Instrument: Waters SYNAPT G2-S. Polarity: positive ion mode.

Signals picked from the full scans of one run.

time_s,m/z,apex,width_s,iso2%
8,170.945,9.1e2,10,-
8,495.439,7.0e2,13,-
9,267.951,8.5e2,9,-
9,684.199,5.8e2,4,-
9,597.228,5.6e2,8,-
10,355.284,8.0e2,6,-
10,467.249,7.5e2,7,-
10,288.920,7.3e2,12,-
10,206.883,7.2e2,11,-
10,266.927,7.0e2,8,-
13,892.536,7.5e2,11,-
13,433.218,5.9e2,9,-
14,610.574,7.1e2,4,-
15,591.492,8.5e2,11,-
15,241.154,6.6e2,4,-
16,449.236,7.5e2,8,-
16,152.997,7.5e2,12,-
16,282.278,6.8e2,10,-
17,507.254,7.8e2,6,-
18,282.977,1.0e3,6,-
18,717.556,9.5e2,6,-
18,323.155,9.0e2,6,-
19,843.393,7.0e2,7,-
19,122.949,6.4e2,12,-
22,307.095,3.8e3,10,-
22,399.120,1.9e3,8,-
23,349.513,2.9e3,9,-
23,156.889,2.7e3,14,-
23,371.224,2.5e3,16,-
23,155.973,2.5e3,13,-
23,245.265,2.5e3,5,-
23,349.887,2.4e3,10,-
23,254.866,2.3e3,13,-
23,138.972,1.7e3,17,-
23,321.238,1.5e3,10,-
24,113.963,6.0e4,12,4
24,72.937,1.7e4,12,-
24,230.889,9.2e3,9,-
24,122.964,9.0e3,13,-
24,246.861,8.3e3,6,-
24,244.263,7.0e3,7,-
24,133.927,6.9e3,13,-
24,311.165,6.4e3,10,-
24,141.958,5.6e3,9,-
24,139.987,5.5e3,13,-
24,191.940,5.3e3,13,-
24,417.084,5.3e3,9,-
24,137.987,5.1e3,14,-
24,449.034,5.1e3,7,-
24,261.130,4.8e3,13,-
24,411.031,4.7e3,12,-
24,349.743,4.4e3,6,-
24,100.956,4.3e3,13,-
24,349.855,3.8e3,12,-
24,167.993,3.4e3,7,-
24,307.246,3.2e3,9,-
24,415.270,3.1e3,14,-
24,305.155,3.0e3,13,-
24,243.055,3.0e3,9,-
24,208.911,2.9e3,8,-
24,349.810,2.9e3,8,-
24,170.923,2.8e3,8,-
24,437.192,2.8e3,9,-
24,186.899,2.7e3,9,-
24,659.283,2.7e3,12,-
24,393.204,2.6e3,14,-
24,146.974,2.5e3,9,-
24,132.904,2.5e3,6,-
24,216.910,2.3e3,9,-
24,230.925,2.3e3,14,-
24,349.413,2.3e3,4,-
24,272.294,2.2e3,5,-
24,439.005,2.0e3,9,-
24,140.912,2.0e3,9,-
24,349.482,1.9e3,7,-
24,92.900,1.8e3,9,-
24,202.872,1.8e3,4,-
24,476.303,1.7e3,7,-
24,150.914,1.7e3,10,-
24,192.978,1.7e3,12,-
24,415.251,1.6e3,8,-
24,309.938,1.6e3,6,-
24,255.938,1.6e3,4,-
24,154.989,1.5e3,13,-
24,349.389,1.5e3,9,-
24,172.861,1.5e3,5,-
24,173.930,1.5e3,9,-
24,93.974,1.4e3,14,-
24,220.860,1.4e3,12,-
24,327.198,1.4e3,18,-
24,128.963,1.3e3,11,-
24,206.916,1.3e3,5,-
24,139.923,1.3e3,9,-
24,469.155,1.2e3,6,-
24,81.937,1.1e3,6,-
24,133.085,9.7e2,6,-
24,70.941,9.6e2,8,-
25,349.110,3.7e6,7,6
25,371.091,7.2e5,13,6
25,245.048,6.6e5,9,5
25,387.065,1.4e5,14,14
25,175.032,1.1e5,9,5
25,719.194,2.3e4,9,21
25,221.073,2.0e4,7,7
25,105.069,2.0e4,12,-
25,97.968,1.8e4,12,-
25,131.929,1.7e4,12,-
25,131.060,1.5e4,12,-
25,323.224,1.2e4,12,-
25,380.222,1.1e4,7,-
25,96.961,1.0e4,16,-
25,295.194,9.2e3,12,-
25,98.961,9.2e3,12,-
25,435.145,8.5e3,9,-
25,637.301,8.2e3,12,-
25,118.065,8.0e3,12,-
25,352.192,7.8e3,7,-
25,339.196,7.5e3,7,-
25,433.061,5.8e3,12,-
25,174.024,5.1e3,9,-
25,320.241,5.0e3,12,-
25,90.903,4.4e3,12,-
25,349.832,4.3e3,13,-
25,111.968,3.9e3,12,-
25,349.737,3.8e3,5,-
25,365.104,3.8e3,12,-
25,481.005,3.7e3,6,-
25,203.027,3.6e3,9,-
25,381.099,3.3e3,7,-
25,103.054,3.3e3,7,-
25,349.712,3.1e3,7,-
25,279.216,3.1e3,7,-
25,236.832,3.1e3,6,-
25,342.236,2.9e3,14,-
25,759.134,2.9e3,6,63
25,675.257,2.8e3,9,-
25,321.243,2.8e3,7,-
25,349.783,2.7e3,6,-
25,141.983,2.7e3,12,-
25,389.299,2.7e3,9,-
25,457.128,2.6e3,12,-
25,77.038,2.5e3,12,-
25,418.087,2.5e3,6,-
25,337.180,2.4e3,6,-
25,399.293,2.3e3,9,-
25,215.913,2.3e3,11,-
25,413.029,2.2e3,6,-
25,421.250,2.1e3,5,-
25,396.266,2.1e3,5,-
25,95.953,2.0e3,13,-
25,349.876,2.0e3,7,-
25,422.141,2.0e3,15,-
25,350.272,2.0e3,8,-
25,349.462,1.8e3,9,-
25,309.242,1.8e3,7,-
25,218.866,1.7e3,4,-
25,473.101,1.7e3,6,-
25,188.000,1.6e3,9,-
25,163.990,1.6e3,14,-
25,349.422,1.5e3,6,-
25,147.055,1.5e3,6,-
25,309.150,1.4e3,5,-
25,262.860,1.4e3,9,-
25,517.008,1.4e3,4,-
25,350.850,1.4e3,7,-
25,134.953,1.3e3,19,-
25,481.258,1.2e3,7,-
25,341.303,1.2e3,10,-
25,129.934,1.1e3,9,-
25,337.202,1.1e3,10,-
25,158.924,1.1e3,11,-
25,240.231,9.9e2,20,-
26,553.385,7.5e4,9,10
26,299.293,7.4e3,9,-
26,348.273,6.5e3,9,-
26,271.262,6.2e3,7,-
26,370.267,3.9e3,13,-
26,142.052,3.7e3,12,-
26,349.764,3.6e3,7,-
26,349.793,3.1e3,9,-
26,364.097,2.7e3,12,-
26,130.958,2.7e3,13,-
26,127.979,2.7e3,9,-
26,349.725,2.6e3,7,-
26,349.407,2.6e3,4,-
26,355.118,2.5e3,14,-
26,349.898,2.3e3,5,-
26,349.534,1.9e3,5,-
26,375.126,1.9e3,6,-
26,186.918,1.9e3,6,-
26,437.233,1.6e3,16,-
26,377.107,1.5e3,7,-
26,169.989,1.3e3,6,-
27,615.334,6.1e3,22,30
27,1033.534,3.0e3,9,-
27,379.701,2.5e3,10,-
27,453.168,2.0e3,6,-
27,154.974,1.8e3,21,-
27,351.201,1.7e3,12,-
27,384.239,1.6e3,20,-
27,463.169,1.6e3,14,-
27,349.564,1.6e3,9,-
27,132.955,1.5e3,14,-
27,417.136,1.4e3,5,-
27,397.225,1.2e3,22,-
27,141.921,1.1e3,8,-
28,531.405,3.0e4,10,11
28,569.360,2.1e4,13,18
28,401.142,7.5e3,25,-
28,605.305,4.5e3,21,54
28,822.476,4.0e3,12,-
28,349.846,3.5e3,7,-
28,363.726,2.4e3,18,-
28,401.165,2.1e3,8,-
28,361.133,1.8e3,11,-
28,806.503,1.7e3,9,-
28,152.979,1.6e3,22,-
28,165.991,1.6e3,25,-
28,585.356,1.5e3,10,-
28,442.167,1.4e3,26,-
28,397.380,1.1e3,9,-
29,371.714,3.6e3,18,-
29,196.001,2.7e3,23,-
29,885.494,1.7e3,15,-
32,607.387,8.8e3,19,15
32,327.222,1.1e3,7,-
32,121.039,9.2e2,15,-
33,663.449,3.6e4,20,13
33,685.431,1.7e4,20,14
33,701.405,1.2e4,21,17
33,534.383,5.0e3,22,-
33,371.191,2.8e3,24,-
33,387.168,2.1e3,20,-
33,708.506,1.8e3,18,-
33,372.217,1.8e3,20,-
33,538.451,1.7e3,20,-
33,551.629,1.2e3,26,-
33,230.142,7.7e2,11,-
34,518.411,3.9e3,25,-
34,542.370,2.0e3,23,-
34,575.357,1.7e3,12,-
34,522.420,1.6e3,27,-
34,561.471,1.1e3,15,-
34,251.161,9.1e2,8,-
35,538.159,1.4e3,22,-
35,348.226,1.0e3,19,-
35,82.980,9.4e2,8,-
35,736.539,8.0e2,9,-
36,600.365,4.6e3,30,-
36,534.884,3.5e3,19,-
36,537.427,2.7e3,21,-
36,585.384,2.6e3,28,-
36,577.331,1.5e3,18,-
36,538.531,1.3e3,10,-
36,277.683,1.3e3,16,-
37,537.359,5.9e3,12,-
37,526.394,4.1e3,19,-
37,584.386,3.9e3,26,-
37,412.217,1.8e3,25,-
37,538.332,1.5e3,16,-
37,328.203,1.2e3,21,-
37,242.032,1.1e3,25,-
37,321.241,9.6e2,5,-
37,441.318,8.7e2,13,-
38,538.432,1.7e3,22,-
38,315.216,1.4e3,19,-
38,539.306,1.2e3,10,-
38,391.189,1.2e3,12,-
38,538.179,1.2e3,7,-
38,590.335,1.0e3,19,-
38,605.378,9.3e2,8,-
38,576.351,9.2e2,10,-
38,607.563,9.1e2,11,-
38,462.243,8.1e2,9,-
40,193.089,3.0e3,26,-
40,232.955,1.1e3,21,-
40,304.298,9.1e2,11,-
40,267.157,8.6e2,10,-
41,538.495,1.7e3,16,-
41,182.995,1.1e3,24,-
41,610.181,1.0e3,14,-
41,805.489,8.4e2,17,-
41,155.974,7.7e2,8,-
42,573.355,2.5e3,27,-
42,429.234,1.6e3,19,-
42,565.351,1.3e3,22,-
42,538.015,1.1e3,9,-
42,537.329,9.7e2,10,-
42,244.915,9.5e2,8,-
43,393.293,1.7e3,18,-
43,387.202,1.2e3,22,-
43,483.364,9.6e2,6,-
43,231.122,9.4e2,9,-
44,145.011,1.2e3,12,-
44,107.008,8.8e2,8,-
44,323.156,8.0e2,14,-
44,298.219,7.2e2,12,-
46,538.490,1.6e3,11,-
46,495.242,8.9e2,18,-
46,166.940,7.6e2,6,-
46,380.221,7.6e2,8,-
47,282.903,9.3e2,21,-
47,109.101,9.2e2,12,-
47,761.569,7.5e2,8,-
47,150.914,7.1e2,7,-
48,538.556,1.7e3,24,-
48,252.941,1.1e3,10,-
48,204.884,9.9e2,9,-
48,538.094,8.9e2,9,-
51,705.507,1.0e3,9,-
52,150.112,7.9e2,15,-
53,185.115,7.6e2,8,-
